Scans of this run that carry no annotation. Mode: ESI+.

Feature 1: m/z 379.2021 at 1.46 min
-----
59.0630 ... 100
116.0529 ... 21
149.0200 ... 11
172.1183 ... 46
172.9403 ... 10
214.9525 ... 41
217.0175 ... 18
256.9674 ... 10
258.9591 ... 25
379.2037 ... 37
-----

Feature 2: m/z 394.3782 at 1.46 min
-----
70.0659 ... 6
195.1232 ... 17
227.2022 ... 7
351.3348 ... 8
351.3484 ... 4
359.2430 ... 4
376.2450 ... 5
377.2638 ... 100
377.3233 ... 17
394.3766 ... 33
-----

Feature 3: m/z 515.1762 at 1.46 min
-----
116.9635 ... 5
133.0861 ... 4
172.1147 ... 17
195.0352 ... 100
515.1787 ... 10
-----

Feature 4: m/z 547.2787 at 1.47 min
-----
59.0621 ... 21
133.0886 ... 9
184.0740 ... 15
185.0865 ... 9
316.1882 ... 8
335.2628 ... 7
383.1404 ... 11
529.3782 ... 11
530.3768 ... 22
547.2791 ... 100
-----

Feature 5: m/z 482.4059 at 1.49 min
-----
89.0598 ... 14
133.0832 ... 11
177.1155 ... 6
283.1724 ... 69
421.2561 ... 6
422.3060 ... 11
422.3353 ... 14
424.3435 ... 7
465.3855 ... 20
482.4040 ... 100
-----

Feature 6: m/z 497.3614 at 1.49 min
-----
86.0983 ... 3
104.1079 ... 2
125.0016 ... 5
184.0730 ... 100
185.0768 ... 28
479.3380 ... 7
495.7373 ... 3
-----

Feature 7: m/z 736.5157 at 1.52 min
-----
571.1454 ... 3
616.1791 ... 3
617.1754 ... 11
618.1790 ... 46
674.1495 ... 3
675.2474 ... 3
676.2439 ... 9
676.3702 ... 3
719.4916 ... 11
736.5208 ... 100
-----

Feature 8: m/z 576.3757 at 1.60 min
-----
89.0623 ... 10
104.1062 ... 4
285.2816 ... 6
459.2453 ... 23
473.1957 ... 7
479.3913 ... 48
496.4208 ... 100
496.4618 ... 5
518.3187 ... 45
576.3713 ... 21
-----

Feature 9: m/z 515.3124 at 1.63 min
-----
104.1077 ... 13
162.9490 ... 3
313.2696 ... 5
359.1758 ... 3
419.1929 ... 3
431.1847 ... 3
475.2119 ... 3
478.3239 ... 18
485.7766 ... 7
515.3138 ... 100
-----

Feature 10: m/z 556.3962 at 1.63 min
-----
184.0737 ... 12
185.0771 ... 6
371.2311 ... 7
415.2843 ... 9
480.3365 ... 8
497.3441 ... 29
498.3451 ... 100
526.3052 ... 6
539.4098 ... 6
556.3926 ... 6
-----

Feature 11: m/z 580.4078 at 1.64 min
-----
184.0736 ... 45
504.3459 ... 4
522.3553 ... 100
580.4080 ... 10
-----

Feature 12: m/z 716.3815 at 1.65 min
-----
184.0736 ... 31
504.3451 ... 3
522.3535 ... 100
716.3817 ... 23
-----

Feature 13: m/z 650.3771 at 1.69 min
-----
145.0684 ... 3
147.0459 ... 18
191.0720 ... 6
221.0852 ... 3
235.0953 ... 4
397.2568 ... 2
411.2095 ... 4
453.2518 ... 18
615.3399 ... 4
650.3773 ... 100
-----

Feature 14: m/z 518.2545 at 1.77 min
-----
104.1061 ... 10
145.0652 ... 5
179.9800 ... 4
313.2796 ... 8
321.1686 ... 7
321.2098 ... 7
457.2035 ... 62
459.2477 ... 58
475.2172 ... 32
518.2606 ... 100
-----

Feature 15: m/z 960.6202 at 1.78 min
-----
309.3098 ... 1
339.2893 ... 37
340.2933 ... 26
462.2935 ... 2
463.3019 ... 3
480.3046 ... 34
481.3108 ... 36
510.3670 ... 1
544.3278 ... 2
960.6133 ... 100
-----

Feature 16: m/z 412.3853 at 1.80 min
-----
59.0631 ... 79
217.0195 ... 12
218.0227 ... 10
232.9829 ... 4
293.0052 ... 4
352.0391 ... 4
356.2019 ... 3
377.2320 ... 3
395.2333 ... 4
412.3905 ... 100
-----

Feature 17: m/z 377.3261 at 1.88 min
-----
59.0605 ... 4
98.9748 ... 4
195.0382 ... 8
195.1274 ... 4
196.9150 ... 5
256.9648 ... 100
274.9744 ... 26
316.9820 ... 4
317.0197 ... 6
319.1969 ... 9
-----

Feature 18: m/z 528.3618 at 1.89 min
-----
104.1076 ... 3
195.0368 ... 17
334.1689 ... 6
370.1546 ... 5
387.2946 ... 5
469.2845 ... 38
483.7767 ... 2
511.4073 ... 4
518.2504 ... 4
528.3633 ... 100
-----

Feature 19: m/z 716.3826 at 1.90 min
-----
184.0714 ... 12
217.0216 ... 8
412.0472 ... 3
504.3365 ... 6
504.3616 ... 4
522.3556 ... 100
612.1498 ... 5
656.3551 ... 7
-----

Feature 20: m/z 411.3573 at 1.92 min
-----
59.0632 ... 11
149.0234 ... 2
217.0182 ... 100
231.0793 ... 1
334.1669 ... 2
350.9590 ... 1
393.2581 ... 1
411.3611 ... 10
-----

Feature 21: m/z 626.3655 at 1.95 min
-----
188.0929 ... 6
220.0403 ... 6
276.0609 ... 9
529.3308 ... 8
542.3221 ... 100
566.2728 ... 5
572.3264 ... 16
590.3416 ... 17
608.3551 ... 13
626.3658 ... 87
-----

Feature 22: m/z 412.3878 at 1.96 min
-----
59.0629 ... 99
59.0906 ... 2
149.0232 ... 3
217.0159 ... 16
218.0227 ... 22
232.9736 ... 1
291.9679 ... 2
352.0391 ... 8
395.4090 ... 2
412.3904 ... 100
-----

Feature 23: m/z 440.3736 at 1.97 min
-----
266.2837 ... 16
268.2896 ... 17
286.3021 ... 12
319.1939 ... 14
320.1983 ... 49
338.2072 ... 12
380.2181 ... 13
397.2664 ... 12
422.2944 ... 27
440.3706 ... 100
-----

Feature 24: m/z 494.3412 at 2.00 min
-----
104.1083 ... 6
195.0275 ... 5
365.1747 ... 6
391.2798 ... 39
450.3462 ... 86
472.7816 ... 13
476.2574 ... 4
477.3051 ... 23
492.3483 ... 9
494.3431 ... 100
-----

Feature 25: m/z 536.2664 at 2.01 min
-----
136.9315 ... 7
161.9662 ... 11
415.1888 ... 38
415.2065 ... 13
433.2059 ... 28
451.2119 ... 10
476.2426 ... 100
494.2534 ... 10
519.1471 ... 7
536.2698 ... 44
-----

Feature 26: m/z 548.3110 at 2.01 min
-----
104.1083 ... 5
116.9688 ... 1
184.0724 ... 3
195.0347 ... 3
489.2356 ... 20
492.2641 ... 2
548.3082 ... 100
-----

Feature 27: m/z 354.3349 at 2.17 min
-----
103.0745 ... 32
152.0130 ... 69
168.9773 ... 92
186.0047 ... 46
313.1842 ... 28
319.2815 ... 73
336.2929 ... 23
336.3313 ... 72
337.2157 ... 23
337.3000 ... 100
-----

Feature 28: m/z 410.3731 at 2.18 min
-----
59.0632 ... 46
149.0235 ... 14
261.1457 ... 2
279.1661 ... 3
336.3191 ... 4
352.3206 ... 2
393.2238 ... 5
393.3808 ... 6
393.3986 ... 2
410.3732 ... 100
-----

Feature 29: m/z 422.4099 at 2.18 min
-----
70.0672 ... 14
72.0845 ... 2
89.1073 ... 1
98.0976 ... 2
195.0369 ... 3
334.3088 ... 12
336.3246 ... 12
365.3527 ... 7
379.3677 ... 31
422.4089 ... 100
-----

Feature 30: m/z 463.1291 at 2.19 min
-----
149.0427 ... 10
223.0589 ... 100
266.9886 ... 41
281.0479 ... 70
292.2878 ... 29
355.0705 ... 16
-----

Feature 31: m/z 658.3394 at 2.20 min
-----
116.9691 ... 6
195.0360 ... 100
310.3096 ... 8
446.3051 ... 4
464.3134 ... 59
540.2165 ... 3
617.1662 ... 6
641.2874 ... 3
656.1647 ... 2
658.3410 ... 81
-----

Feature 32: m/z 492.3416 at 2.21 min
-----
72.0827 ... 5
163.0147 ... 2
251.0483 ... 6
307.1072 ... 8
363.1716 ... 12
419.2338 ... 8
431.2575 ... 4
433.2688 ... 4
475.2969 ... 14
492.3435 ... 100
-----

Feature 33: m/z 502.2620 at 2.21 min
-----
161.9608 ... 1
385.1893 ... 1
441.2057 ... 29
441.9798 ... 1
459.2249 ... 12
459.2534 ... 1
477.2200 ... 1
485.3273 ... 1
500.4810 ... 1
502.2669 ... 100
-----

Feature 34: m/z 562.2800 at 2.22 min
-----
161.9622 ... 3
379.2533 ... 3
441.2078 ... 80
459.2183 ... 30
477.2249 ... 2
502.2594 ... 100
503.2547 ... 4
503.2751 ... 3
520.2736 ... 3
562.2802 ... 28
-----

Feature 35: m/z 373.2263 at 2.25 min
-----
59.0620 ... 5
295.1957 ... 100
313.2061 ... 28
313.3335 ... 22
315.1656 ... 17
338.3150 ... 6
355.2129 ... 10
355.2303 ... 6
356.1117 ... 5
356.1297 ... 11
-----

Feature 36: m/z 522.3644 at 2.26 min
-----
59.0633 ... 14
184.0730 ... 8
292.2968 ... 6
310.3080 ... 2
390.2719 ... 3
446.2947 ... 1
446.3218 ... 2
464.3127 ... 27
504.3286 ... 2
522.3644 ... 100
-----

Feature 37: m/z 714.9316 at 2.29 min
-----
310.3074 ... 20
446.3052 ... 9
458.3362 ... 14
459.2142 ... 21
464.3097 ... 100
594.4744 ... 14
599.5183 ... 9
634.4230 ... 12
634.4508 ... 13
714.9413 ... 48
-----

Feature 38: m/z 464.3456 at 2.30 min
-----
155.0108 ... 3
173.0215 ... 3
292.3003 ... 100
310.3110 ... 58
390.2775 ... 13
421.2738 ... 2
446.3026 ... 54
462.8291 ... 3
-----

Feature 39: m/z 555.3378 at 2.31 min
-----
239.0051 ... 14
295.1934 ... 8
372.1115 ... 9
393.1732 ... 21
411.1902 ... 8
435.2188 ... 28
453.2316 ... 24
495.2289 ... 11
497.2782 ... 100
555.3325 ... 14
-----

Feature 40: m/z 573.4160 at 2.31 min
-----
195.0376 ... 11
256.9682 ... 4
317.1853 ... 11
379.2821 ... 4
453.1826 ... 72
471.1935 ... 46
513.1849 ... 4
513.2344 ... 9
514.3073 ... 6
573.4142 ... 100
-----

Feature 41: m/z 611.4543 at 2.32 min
-----
294.2616 ... 2
295.1955 ... 90
313.2054 ... 42
331.2159 ... 4
355.2187 ... 13
373.2329 ... 4
491.2442 ... 3
551.4328 ... 100
569.4412 ... 12
611.4584 ... 20
-----

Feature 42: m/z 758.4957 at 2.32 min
-----
441.2093 ... 64
441.9787 ... 4
442.0027 ... 7
459.2199 ... 19
502.2590 ... 100
503.1079 ... 6
520.2608 ... 3
698.2182 ... 8
698.2560 ... 10
758.5048 ... 87
-----

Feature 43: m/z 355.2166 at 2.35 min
-----
98.9753 ... 1
295.1945 ... 100
296.1953 ... 1
313.2042 ... 42
314.2029 ... 1
331.2149 ... 3
338.3362 ... 1
355.2153 ... 13
-----

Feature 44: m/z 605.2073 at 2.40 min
-----
59.0622 ... 14
217.0180 ... 69
217.1050 ... 1
411.0448 ... 59
484.9666 ... 1
545.1948 ... 2
605.2062 ... 100
-----

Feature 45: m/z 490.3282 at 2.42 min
-----
195.0343 ... 1
220.1991 ... 2
237.0763 ... 2
318.3202 ... 14
336.3251 ... 15
416.2927 ... 9
455.1630 ... 2
472.3055 ... 3
472.3270 ... 8
490.3272 ... 100
-----

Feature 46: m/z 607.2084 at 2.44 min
-----
59.0622 ... 16
104.1091 ... 3
217.0200 ... 2
307.2691 ... 3
412.2957 ... 2
413.0439 ... 4
413.2792 ... 4
503.2053 ... 3
554.8286 ... 7
607.2081 ... 100
-----

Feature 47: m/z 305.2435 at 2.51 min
-----
59.0650 ... 7
111.0940 ... 7
113.0603 ... 3
114.0644 ... 8
149.1325 ... 3
175.0744 ... 10
245.0414 ... 10
259.2436 ... 2
288.1519 ... 3
305.2407 ... 100
-----

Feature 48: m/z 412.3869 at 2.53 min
-----
59.0632 ... 24
217.0180 ... 24
218.0212 ... 24
232.9838 ... 3
311.0136 ... 2
327.2265 ... 2
376.3193 ... 100
394.2759 ... 2
395.2496 ... 2
412.3839 ... 39
-----

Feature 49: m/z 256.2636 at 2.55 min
-----
57.0733 ... 2
102.0903 ... 3
105.0340 ... 5
113.9498 ... 3
131.9626 ... 2
154.9769 ... 8
163.0762 ... 11
239.1277 ... 3
239.1534 ... 4
256.2642 ... 100
-----

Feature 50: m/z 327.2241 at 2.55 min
-----
62.0624 ... 6
151.0600 ... 4
152.0648 ... 9
168.0586 ... 5
215.0270 ... 7
233.0385 ... 7
251.0472 ... 5
310.2850 ... 6
310.3188 ... 4
327.2261 ... 100
-----

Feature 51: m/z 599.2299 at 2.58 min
-----
119.0848 ... 3
226.9843 ... 17
404.9762 ... 3
439.1156 ... 3
479.1255 ... 7
479.1452 ... 7
479.1988 ... 4
497.2038 ... 3
557.1846 ... 100
599.2344 ... 30
-----

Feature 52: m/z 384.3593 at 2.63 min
-----
59.0633 ... 11
72.0826 ... 6
84.0826 ... 4
112.1134 ... 6
296.2951 ... 100
310.3108 ... 33
313.3195 ... 10
327.3363 ... 4
367.3683 ... 84
-----

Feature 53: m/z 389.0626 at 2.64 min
-----
116.9680 ... 33
134.9800 ... 4
152.9898 ... 2
195.0359 ... 100
329.0112 ... 2
371.0513 ... 20
389.0591 ... 6
-----

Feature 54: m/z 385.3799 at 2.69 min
-----
59.0630 ... 6
72.0833 ... 6
296.2924 ... 17
297.2984 ... 49
310.3071 ... 6
311.3147 ... 17
324.3265 ... 100
328.3439 ... 4
348.7883 ... 3
368.3694 ... 42
-----

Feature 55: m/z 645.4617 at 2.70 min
-----
57.0723 ... 2
89.0611 ... 6
177.1178 ... 5
392.9601 ... 11
636.9435 ... 29
636.9664 ... 7
645.4621 ... 100
-----

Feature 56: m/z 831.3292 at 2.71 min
-----
116.9674 ... 10
195.0363 ... 100
336.3310 ... 3
354.3362 ... 2
618.9978 ... 3
619.0237 ... 2
727.0997 ... 2
771.1677 ... 2
813.0083 ... 6
831.3295 ... 97
-----

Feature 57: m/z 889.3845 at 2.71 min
-----
59.0617 ... 11
195.0366 ... 40
253.0891 ... 100
695.3578 ... 28
695.3831 ... 8
-----

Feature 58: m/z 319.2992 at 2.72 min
-----
59.0626 ... 29
67.0572 ... 14
98.9750 ... 29
125.1067 ... 72
172.9449 ... 17
214.9548 ... 63
256.9781 ... 28
259.0069 ... 14
259.0654 ... 92
319.2960 ... 100
-----

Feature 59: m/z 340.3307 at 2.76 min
-----
59.0631 ... 100
136.9297 ... 3
158.9908 ... 3
178.9771 ... 2
196.9453 ... 2
239.0005 ... 2
322.2658 ... 3
323.2652 ... 2
323.2741 ... 3
340.3301 ... 18
-----

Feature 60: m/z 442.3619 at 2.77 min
-----
59.0622 ... 18
59.0705 ... 46
95.0871 ... 6
380.2523 ... 12
382.2529 ... 12
425.3447 ... 37
442.3575 ... 100
-----

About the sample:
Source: Mus musculus
Method: positive ion mode
Health: control
Material: Sciatic Nerve
Genotype: db/m control
Study: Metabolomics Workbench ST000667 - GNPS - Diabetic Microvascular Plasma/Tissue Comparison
